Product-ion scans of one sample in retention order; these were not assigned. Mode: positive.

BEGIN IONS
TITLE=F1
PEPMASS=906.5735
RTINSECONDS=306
462.2659 44
464.2811 999
465.2836 194
466.2844 57
467.2858 24
480.2749 60
482.2909 290
483.2973 47
500.3004 140
501.3019 42
502.3083 21
END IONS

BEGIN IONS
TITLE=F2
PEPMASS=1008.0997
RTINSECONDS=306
263.1467 54
389.2569 38
462.2727 175
463.2683 93
464.2780 608
465.2789 112
466.2797 86
480.2738 162
481.2825 99
482.2893 701
483.2970 200
484.2943 74
498.2864 398
499.2975 116
500.2367 53
500.3003 999
501.3060 306
502.3190 105
504.3059 48
516.3010 286
517.3228 162
518.2986 87
522.2782 44
997.5969 53
999.5999 358
1000.6043 143
1001.5974 83
1002.6071 63
END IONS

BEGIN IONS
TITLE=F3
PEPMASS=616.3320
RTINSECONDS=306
86.1020 85
118.0882 69
119.0850 57
123.0773 52
130.0478 60
137.0980 52
147.0789 209
154.1100 74
159.1054 55
183.1426 56
184.0728 53
189.1313 54
191.1062 115
226.1812 57
227.1036 103
230.1684 56
244.1293 999
245.1305 146
260.1304 62
277.1490 141
328.2092 73
462.2591 80
465.2826 56
481.2721 52
554.2281 83
572.2115 66
575.2126 89
596.2144 52
END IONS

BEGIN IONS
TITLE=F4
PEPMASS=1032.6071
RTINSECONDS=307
337.2538 88
462.2647 932
463.2706 284
464.2815 852
465.2839 210
466.2757 79
480.2755 917
481.2782 249
482.2885 445
483.2873 72
498.2865 999
499.2910 243
500.3003 718
501.3038 160
502.3072 61
516.2942 783
517.3048 208
518.2935 109
522.2875 195
524.2793 63
531.2198 49
533.3226 181
534.3289 106
538.2770 160
539.2769 65
999.5884 46
1015.5956 122
1016.6093 140
END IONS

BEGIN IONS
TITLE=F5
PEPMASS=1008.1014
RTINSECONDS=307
229.1571 47
462.2683 83
464.2815 577
465.2826 229
466.2854 86
467.2789 36
476.2297 39
480.2771 195
481.2837 67
482.2916 645
483.2906 131
484.2943 70
498.2904 271
499.2910 36
500.3022 999
501.3030 297
502.3067 128
503.2647 41
503.3134 46
516.2973 260
517.3183 71
522.2936 139
755.3885 43
997.5979 42
999.6000 290
1000.5967 178
1001.5998 117
1002.6059 68
END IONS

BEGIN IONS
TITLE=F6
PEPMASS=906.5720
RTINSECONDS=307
203.1064 24
229.1537 34
339.2673 28
371.2597 24
462.2569 60
463.2621 26
464.2788 999
465.2839 303
466.2834 78
480.2743 26
482.2928 290
483.2933 83
500.3034 252
501.3030 77
END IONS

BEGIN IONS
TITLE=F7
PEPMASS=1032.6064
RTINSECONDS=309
337.2585 79
355.2605 80
356.2696 73
373.2746 182
391.2856 179
431.2721 129
462.2636 999
463.2648 248
464.2791 426
465.3037 73
480.2773 741
481.2813 201
482.2906 312
483.2870 100
494.2875 81
498.2848 880
499.2852 363
500.2999 464
501.3016 182
502.2848 121
516.2996 735
517.3021 308
518.3133 96
520.2891 73
533.3296 150
538.2812 89
1016.5880 111
1032.6058 103
END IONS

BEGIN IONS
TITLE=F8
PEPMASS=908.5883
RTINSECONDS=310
464.2804 999
465.2834 289
466.2834 77
482.2903 275
483.2941 77
484.2945 21
500.3009 271
501.3053 77
502.3019 23
END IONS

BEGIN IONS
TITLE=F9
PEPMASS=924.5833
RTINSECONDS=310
337.2497 114
338.2548 30
462.2644 999
463.2679 269
464.2779 253
465.2807 62
480.2754 673
481.2788 161
482.2882 166
483.2902 36
498.2857 445
499.2889 155
500.2988 165
501.3020 38
516.2965 206
517.3057 49
518.2986 23
922.0098 518
923.0142 152
END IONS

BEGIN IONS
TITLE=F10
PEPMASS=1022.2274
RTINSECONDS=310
355.2608 95
373.2705 596
374.2746 254
383.3205 79
391.2809 999
392.2883 314
401.3270 58
462.2615 84
464.2772 225
465.2839 86
482.2762 140
483.2905 84
498.2806 111
499.2886 201
500.3011 253
501.3076 131
502.3113 183
503.2957 71
516.2837 110
518.2948 96
522.2849 501
523.2803 110
538.2818 58
817.5865 363
818.5851 243
819.5792 93
1017.6110 108
1018.5849 133
END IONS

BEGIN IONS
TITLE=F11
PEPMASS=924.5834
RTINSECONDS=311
337.2484 75
338.2568 35
462.2641 999
463.2697 299
464.2781 269
465.2808 101
480.2757 632
481.2800 179
482.2874 188
483.2889 47
498.2865 457
499.2874 139
500.2974 182
501.3058 60
516.2951 269
517.3041 60
518.3003 22
922.0082 726
923.0095 174
END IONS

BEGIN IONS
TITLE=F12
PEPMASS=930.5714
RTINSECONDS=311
217.0858 43
244.0966 84
397.2676 56
431.2778 56
462.2680 89
463.2689 142
464.2726 378
465.2819 156
480.2763 52
481.2777 59
482.2837 135
483.2849 110
484.2854 51
486.2631 61
487.2654 69
498.2862 71
500.2917 143
501.2977 86
504.2749 182
505.2798 75
516.2903 48
517.3268 37
518.2990 44
520.2679 67
522.2852 999
523.2905 259
524.2901 77
538.2477 46
END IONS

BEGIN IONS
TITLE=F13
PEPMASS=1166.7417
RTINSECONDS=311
213.1181 54
272.1228 50
349.1954 47
464.2433 58
464.2826 226
465.2902 87
482.2965 177
483.2893 136
498.2759 70
500.3031 999
501.3050 260
502.2992 66
516.3014 147
517.3216 187
522.2891 195
523.2938 50
533.3354 64
647.3850 55
759.2883 84
761.2931 56
908.5979 59
909.5834 88
997.5937 62
999.6048 145
1000.6141 81
1015.5833 64
1016.6132 94
1096.0417 56
END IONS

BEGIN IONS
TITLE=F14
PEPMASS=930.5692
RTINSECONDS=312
185.1646 55
189.1564 50
201.1238 62
216.1005 56
229.0789 70
229.1187 78
244.0924 208
246.1030 52
247.0760 51
373.2744 86
403.2084 54
462.2641 151
463.2655 142
464.2765 411
465.2786 307
466.2766 83
480.2733 80
481.2728 55
482.2900 217
483.2838 64
483.3068 117
486.2734 121
500.3029 128
501.3085 61
504.2754 221
522.2838 999
523.2928 337
524.2936 66
END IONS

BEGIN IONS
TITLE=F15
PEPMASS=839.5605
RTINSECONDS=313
84.0515 82
102.0554 64
107.0938 59
120.0789 113
129.1070 62
159.0782 91
190.1308 61
199.1476 61
204.1364 98
215.1395 55
229.0804 66
229.1489 103
244.0894 124
246.0998 131
295.1390 63
341.1977 60
356.1875 65
357.1317 146
373.2596 57
431.2745 999
432.2808 233
436.1619 65
462.2508 59
464.2793 188
465.2731 92
466.2985 66
586.2735 62
737.3783 57
END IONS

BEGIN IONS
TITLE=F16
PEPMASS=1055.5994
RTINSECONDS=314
229.1483 103
319.2462 97
462.2671 429
463.2609 138
464.2810 617
465.2834 315
470.2210 121
480.2743 142
481.2695 128
482.2957 180
498.2885 263
500.2979 417
501.3038 175
502.2938 359
504.2998 161
516.2911 383
518.2001 114
520.2961 133
522.2851 539
523.3061 141
538.2051 123
538.2791 999
539.2842 301
556.3201 422
558.3489 99
922.0148 134
1037.5778 202
1053.5378 165
END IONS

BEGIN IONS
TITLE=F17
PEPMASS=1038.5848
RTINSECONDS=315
462.2632 319
464.2834 535
465.2797 249
480.2706 161
482.2816 141
483.2871 113
484.2910 187
498.2915 281
499.2907 101
500.2987 420
516.3026 358
517.3226 187
518.3015 107
519.2972 127
521.2727 100
522.2914 269
523.2924 140
533.3243 189
534.3268 211
538.2791 999
539.2776 124
999.5908 140
1000.6271 102
1017.5635 161
1017.6053 140
1021.5833 225
1022.5675 144
1038.5803 253
END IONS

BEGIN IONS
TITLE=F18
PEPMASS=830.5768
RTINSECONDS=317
86.1031 36
120.0831 45
135.1205 39
177.0543 38
229.1137 46
335.2330 57
336.2322 36
353.2460 286
354.2462 88
371.2008 39
371.2564 508
372.2629 184
373.2740 114
383.1992 43
389.2653 639
390.2730 140
391.2878 80
407.2242 40
407.2788 999
408.2820 211
409.2875 62
424.3043 121
425.3054 38
429.2587 149
462.2657 64
464.2786 174
498.2743 38
502.2224 37
END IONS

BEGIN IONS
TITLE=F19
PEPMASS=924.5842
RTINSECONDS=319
337.2499 31
462.2650 252
463.2667 73
464.2760 129
465.2814 37
480.2741 154
481.2765 37
482.2903 51
483.2887 35
498.2883 94
499.2875 20
500.3013 39
516.2962 46
921.9119 58
922.0115 999
923.0112 246
END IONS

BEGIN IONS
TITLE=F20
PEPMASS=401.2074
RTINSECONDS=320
95.0581 63
95.0890 117
99.0308 58
106.0704 73
126.0263 61
134.0622 88
139.0072 73
144.0141 71
149.1054 59
155.1432 77
162.0257 59
169.1051 56
201.0837 55
212.1475 66
220.1674 54
222.1859 999
223.1859 195
230.1014 86
238.1691 80
239.1416 173
240.1660 73
240.1951 56
246.1860 123
248.1906 68
262.1805 345
280.1757 370
281.1725 241
308.1634 224
END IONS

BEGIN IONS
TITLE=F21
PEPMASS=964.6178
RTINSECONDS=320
120.0819 87
229.1565 56
244.0910 83
279.1301 86
462.2645 105
463.2684 74
464.2787 999
465.2780 153
466.2784 78
470.2165 88
480.2668 105
482.2835 149
482.3170 73
483.2987 95
498.2856 123
500.3027 461
501.2974 96
502.3092 71
504.3116 88
505.2764 57
516.2946 90
520.2893 71
522.2744 95
538.2809 95
554.2339 111
555.2437 56
556.1672 54
961.5080 67
END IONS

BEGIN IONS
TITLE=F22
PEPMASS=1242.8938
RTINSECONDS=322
355.2611 24
373.2715 82
374.2764 21
391.2819 22
426.3191 611
427.3223 161
428.3260 26
799.5699 33
817.5811 999
818.5850 534
819.5873 136
820.5888 21
834.6076 638
835.6107 329
836.6141 93
839.5617 33
END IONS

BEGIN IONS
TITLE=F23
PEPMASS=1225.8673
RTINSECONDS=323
355.2613 105
356.2654 31
373.2722 417
374.2756 105
391.2826 54
781.5609 33
799.5704 149
800.5740 83
801.5775 23
817.5820 999
818.5850 771
819.5876 221
820.5897 33
END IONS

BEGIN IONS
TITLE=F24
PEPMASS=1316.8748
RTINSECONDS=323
373.2729 61
464.2807 87
465.2804 34
482.2939 230
483.2960 49
484.2891 22
498.2931 35
498.3406 75
500.3028 999
501.3035 350
502.3049 78
817.5759 37
818.5905 31
906.6184 22
908.5915 464
909.5968 249
910.5906 85
END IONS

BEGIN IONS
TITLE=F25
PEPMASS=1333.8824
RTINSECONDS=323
373.2720 31
462.2631 57
464.2788 21
480.2782 145
481.2756 45
482.2846 36
498.2852 359
499.2888 102
500.2964 115
501.3036 27
516.2975 999
517.3036 300
518.2976 65
522.2908 23
817.5768 34
818.5839 30
908.5847 76
909.5824 52
924.5845 550
925.5865 313
926.5910 151
927.5743 30
927.6086 27
930.5758 38
END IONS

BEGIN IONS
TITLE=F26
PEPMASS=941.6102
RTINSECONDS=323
123.0580 202
144.1074 89
184.0736 282
355.2635 154
373.2731 284
374.2763 82
381.3108 109
399.3217 252
417.3319 195
462.2667 299
463.2646 105
464.2546 89
479.2765 150
480.2794 482
481.2775 153
497.2924 209
498.2829 622
499.2874 286
516.2994 999
517.2935 180
518.3141 414
519.3308 82
531.3252 85
533.3223 574
534.3262 241
535.3113 161
536.3250 150
538.2847 199
END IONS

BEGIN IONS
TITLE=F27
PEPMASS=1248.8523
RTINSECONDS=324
355.2592 87
356.2626 47
373.2707 188
374.2754 132
375.2805 42
391.2875 42
426.3190 702
427.3224 662
428.3260 251
429.3271 40
431.2745 371
432.2791 108
449.2871 29
800.5665 38
817.5828 327
818.5829 805
819.5893 641
820.5891 226
821.5925 68
834.6077 137
835.6091 348
836.6118 345
837.6155 129
838.6254 31
839.5638 999
840.5656 547
841.5721 165
842.5685 33
END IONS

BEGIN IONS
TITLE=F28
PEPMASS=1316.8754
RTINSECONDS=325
373.2726 36
464.2805 104
465.2865 38
466.2840 21
482.2915 206
483.2954 57
498.2834 25
498.3300 27
498.3625 22
500.3016 999
501.3056 256
502.3027 88
817.5854 41
818.5878 24
908.5908 330
909.5941 212
910.5926 85
END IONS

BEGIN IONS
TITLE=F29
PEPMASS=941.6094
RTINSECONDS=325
355.2530 76
356.2644 39
373.2710 154
374.2751 61
399.3209 68
400.3228 63
417.3314 120
418.3379 38
462.2655 354
463.2711 118
480.2759 322
481.2788 135
482.2775 54
497.2961 70
498.2860 653
499.2941 219
500.2912 77
516.2969 999
517.2990 358
518.3156 159
531.3141 34
533.3246 640
534.3257 161
535.3211 100
536.3312 53
538.2793 139
924.5753 34
925.5958 32
END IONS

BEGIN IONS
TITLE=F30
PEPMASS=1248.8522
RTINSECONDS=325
355.2613 83
357.2734 30
373.2709 255
374.2780 149
375.2811 58
391.2838 76
426.2597 35
426.3182 999
427.3242 824
428.3250 247
429.3343 51
431.2766 489
432.2716 82
462.2670 38
800.5693 45
801.5866 45
817.5799 254
818.5828 571
819.5883 535
820.5945 200
821.5928 42
834.6044 69
835.6078 244
836.6168 207
837.6112 65
839.5640 639
840.5709 353
841.5735 100
END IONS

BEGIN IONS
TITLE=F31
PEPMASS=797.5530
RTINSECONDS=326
104.1019 26
120.0830 28
130.0503 24
159.1175 29
245.1527 43
247.1621 31
283.2043 39
291.1303 24
309.2567 32
319.2392 50
335.2361 40
337.2496 56
338.2520 36
353.2457 41
354.2362 27
355.2610 999
356.2644 259
367.1159 43
367.3332 32
373.2714 510
374.2740 132
375.2790 26
385.3520 25
389.2622 94
390.2736 26
391.2410 33
391.2896 31
392.2807 29
END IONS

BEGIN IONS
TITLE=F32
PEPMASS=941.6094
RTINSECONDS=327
337.2518 28
355.2595 100
373.2694 120
374.2747 44
399.3247 30
417.3323 56
462.2666 360
463.2720 125
464.2784 52
475.1612 32
479.2707 27
480.2766 328
481.2750 172
482.2799 80
495.2662 29
497.2868 82
498.2867 634
499.2909 179
500.2914 48
516.2978 999
517.3009 241
518.3212 89
533.3207 377
534.3198 137
535.3240 46
536.3426 29
538.2732 166
539.2792 30
END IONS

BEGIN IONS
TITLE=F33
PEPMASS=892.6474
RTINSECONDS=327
279.1364 27
355.2586 106
356.2675 24
373.2706 109
374.2742 34
413.3032 387
414.3045 97
431.3140 670
432.3165 228
433.3229 32
449.3244 68
464.2810 112
465.2859 45
466.2809 20
467.3450 29
482.2866 23
482.3487 37
483.3434 24
484.3618 999
485.3672 215
486.3642 71
489.3180 30
875.6130 28
876.6220 24
END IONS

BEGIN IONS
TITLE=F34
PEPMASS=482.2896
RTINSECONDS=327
126.0256 116
131.0867 107
135.1211 189
145.1042 220
147.1201 160
148.1228 107
161.1352 176
175.1491 108
177.1307 103
185.1338 131
189.1609 110
199.1513 167
201.1608 137
208.0652 215
211.1458 147
213.1645 279
214.1692 105
215.1804 211
227.1763 119
241.1934 141
254.1989 171
285.1826 101
337.2522 106
339.2617 268
355.2629 147
356.2635 119
413.3022 999
414.3045 268
END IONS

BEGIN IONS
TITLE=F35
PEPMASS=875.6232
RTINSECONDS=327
123.0838 40
137.0815 43
180.0975 33
243.1154 32
355.2608 472
356.2671 184
373.2718 302
374.2771 241
391.2782 53
402.2057 38
413.3035 998
414.3035 217
415.3208 45
417.3362 33
429.2922 39
431.3122 999
432.3191 289
433.3257 100
449.3159 33
450.3218 48
462.2696 70
464.2791 112
467.0938 36
469.2352 34
470.3448 135
470.3875 49
471.3615 45
873.4992 34
END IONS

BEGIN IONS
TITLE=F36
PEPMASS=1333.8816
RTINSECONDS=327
229.1575 81
426.2294 81
463.2775 113
480.2755 199
481.2703 79
482.2920 139
498.2874 515
499.2848 145
500.3004 530
501.2913 108
502.2911 75
512.3687 77
516.2976 999
517.3114 390
518.2932 81
522.2895 155
817.5799 138
839.5742 79
908.5959 200
909.5955 186
910.5781 114
924.6044 275
925.6005 275
926.6196 163
995.2361 77
1313.2245 73
1323.6597 76
1329.8872 74
END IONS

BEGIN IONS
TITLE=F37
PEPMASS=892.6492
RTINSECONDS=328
129.1022 34
279.1323 128
285.2070 32
355.2607 103
373.2718 201
411.2865 37
413.3025 299
414.3089 143
429.2954 47
431.3151 629
432.3150 165
433.3143 33
449.2549 30
449.3244 59
462.2687 44
464.2808 181
465.2788 40
466.2785 32
467.3380 36
468.3098 48
480.2666 49
481.2908 36
482.2873 50
482.3539 82
483.3442 49
484.3602 999
485.3654 303
486.3711 31
END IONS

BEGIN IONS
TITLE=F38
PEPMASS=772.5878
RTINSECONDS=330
123.1244 66
179.1470 60
201.1285 93
209.1561 67
261.2243 124
277.2184 64
279.2335 999
280.2346 245
297.2410 815
298.2449 71
302.1366 65
311.2580 267
312.2548 63
329.2687 562
330.2657 114
347.2796 708
348.2810 240
355.2597 285
369.2559 121
373.2723 246
426.3179 55
427.2141 121
462.2691 69
463.2684 65
464.2489 60
464.2873 60
466.2785 54
481.2805 65
END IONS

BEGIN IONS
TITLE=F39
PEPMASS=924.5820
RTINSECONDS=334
84.0518 37
129.1047 24
299.1352 41
336.1069 20
399.2477 22
413.2578 28
417.3340 23
462.2663 252
463.2663 103
464.2807 81
465.2807 50
480.2753 242
481.2850 43
482.2916 35
483.2802 21
498.2855 254
499.2784 47
500.3017 59
501.2954 27
516.2966 135
517.3187 21
522.2590 25
922.0091 999
923.0177 221
END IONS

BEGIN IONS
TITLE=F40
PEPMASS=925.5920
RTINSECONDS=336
129.1031 28
173.1412 24
203.0995 29
213.1579 25
242.1488 25
299.1542 23
337.2579 38
462.2614 257
463.2673 104
464.2779 107
465.2806 35
480.2728 220
481.2838 89
482.2863 55
498.2879 171
499.2849 39
500.3019 80
501.2990 25
504.2699 25
516.2903 102
517.2977 32
518.3109 26
522.3072 27
534.3237 34
538.2868 29
922.0116 999
923.0152 307
924.0084 31
END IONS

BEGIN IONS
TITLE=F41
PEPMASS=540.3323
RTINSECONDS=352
104.1101 353
105.1118 51
133.1057 58
135.1201 96
147.1163 64
148.0074 327
149.1352 109
149.9981 51
161.1317 78
163.1474 68
184.0743 999
187.0891 49
201.1638 237
215.1770 123
252.1778 51
352.2817 51
379.3047 96
395.2542 83
413.2710 83
484.2620 62
486.2516 62
502.2574 97
503.2545 51
504.2854 54
505.3260 60
506.3223 148
538.2490 87
538.2792 99
END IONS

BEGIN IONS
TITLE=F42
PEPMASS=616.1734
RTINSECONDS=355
109.1043 37
126.0145 37
147.1196 66
148.0058 53
151.0735 48
157.0967 41
159.0949 37
191.1016 50
197.0802 47
200.0276 38
202.0887 41
221.1575 41
311.2551 81
313.1499 94
331.1912 48
462.2628 116
463.2673 75
502.2617 53
523.1801 40
555.1733 71
557.1644 329
558.1645 160
559.1751 113
572.2180 56
574.2250 52
592.2296 52
614.1796 90
616.1735 999
END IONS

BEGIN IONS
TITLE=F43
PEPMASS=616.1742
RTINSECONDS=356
149.1028 18
149.1351 17
151.1196 25
159.0930 15
187.1143 18
200.1312 26
213.1651 23
231.2146 16
274.0887 16
284.0580 15
313.1480 25
316.1718 15
337.2578 27
343.1668 16
355.2534 23
367.3392 27
395.2602 26
462.2737 19
463.2703 38
498.1494 20
536.1869 18
539.1997 15
543.1408 24
557.1629 339
558.1662 149
559.1657 51
614.1772 44
616.1753 999
END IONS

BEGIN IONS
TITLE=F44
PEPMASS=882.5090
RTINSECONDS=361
104.1117 104
184.0736 192
450.2989 47
468.3066 999
469.3099 246
470.3116 28
END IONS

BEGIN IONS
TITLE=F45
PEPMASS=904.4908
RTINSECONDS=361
104.1105 162
184.0749 38
431.2134 142
432.2189 46
437.1905 21
464.2785 25
468.3006 22
490.2883 999
491.2928 154
492.2917 44
END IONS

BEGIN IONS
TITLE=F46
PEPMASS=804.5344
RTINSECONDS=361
86.1020 39
104.1113 229
152.0689 46
169.0659 58
183.0900 42
184.0750 175
185.0725 39
191.1063 41
217.0733 40
219.0727 40
252.1169 42
285.2389 54
316.1534 44
335.2534 40
337.2248 46
337.2721 140
391.2451 47
431.2156 312
432.2065 42
437.1257 60
437.1925 785
438.1465 50
438.1927 93
478.3076 46
490.2881 999
491.2917 162
556.3030 111
557.3054 86
END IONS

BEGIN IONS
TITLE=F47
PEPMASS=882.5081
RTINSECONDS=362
93.0755 68
104.1104 152
113.1003 54
146.9870 157
184.0754 366
186.0862 54
230.1203 83
244.0999 54
335.2628 79
416.1995 53
464.2745 81
468.2539 65
468.3090 999
469.3091 303
470.3108 64
481.1563 57
481.2240 78
490.2896 112
505.2305 384
506.2337 111
507.2501 62
520.2382 57
540.3092 139
542.3124 74
564.3098 340
565.3083 373
566.3100 106
616.1676 86
END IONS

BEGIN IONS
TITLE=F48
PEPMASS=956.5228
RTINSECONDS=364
86.0990 122
104.1124 101
108.0904 89
184.0751 999
186.1324 87
228.0495 91
274.1176 64
279.2270 74
311.2513 78
315.1678 62
335.2535 70
437.1870 61
477.2848 64
478.2678 63
481.2289 110
482.2423 67
505.2247 97
516.2989 97
518.3179 121
540.3058 963
541.3124 194
542.2714 87
542.3265 444
543.3254 127
564.3096 108
783.9595 62
889.8446 63
947.7921 61
END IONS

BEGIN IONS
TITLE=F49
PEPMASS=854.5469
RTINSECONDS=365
104.1115 249
146.9844 21
184.0750 47
437.1880 21
481.2318 382
482.2344 86
516.3049 53
518.3132 22
540.3039 999
541.3079 349
542.3077 45
END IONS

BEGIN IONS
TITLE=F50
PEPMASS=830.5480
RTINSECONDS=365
86.0998 61
104.1105 25
126.0298 22
146.9825 72
163.0656 20
184.0739 66
243.1701 25
260.1119 20
333.2045 23
333.2450 33
369.2760 23
387.2903 28
437.1974 30
457.1728 21
457.2293 409
458.2280 104
464.2771 22
516.2207 33
516.3046 999
517.3085 274
518.3160 74
519.3257 48
540.3038 72
548.3080 22
END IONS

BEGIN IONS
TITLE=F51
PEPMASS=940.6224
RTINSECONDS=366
104.1117 85
184.0731 180
457.2312 37
500.3133 23
516.3043 322
517.3057 131
518.3228 999
519.3255 269
520.3289 66
END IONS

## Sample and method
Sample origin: Mus musculus
Acquired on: maXis 4G
Sample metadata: treatment: taurocholic acid gavage; material: jejunum; extract: methanol-water (7:3)
Study: Bile acids gavage experiment
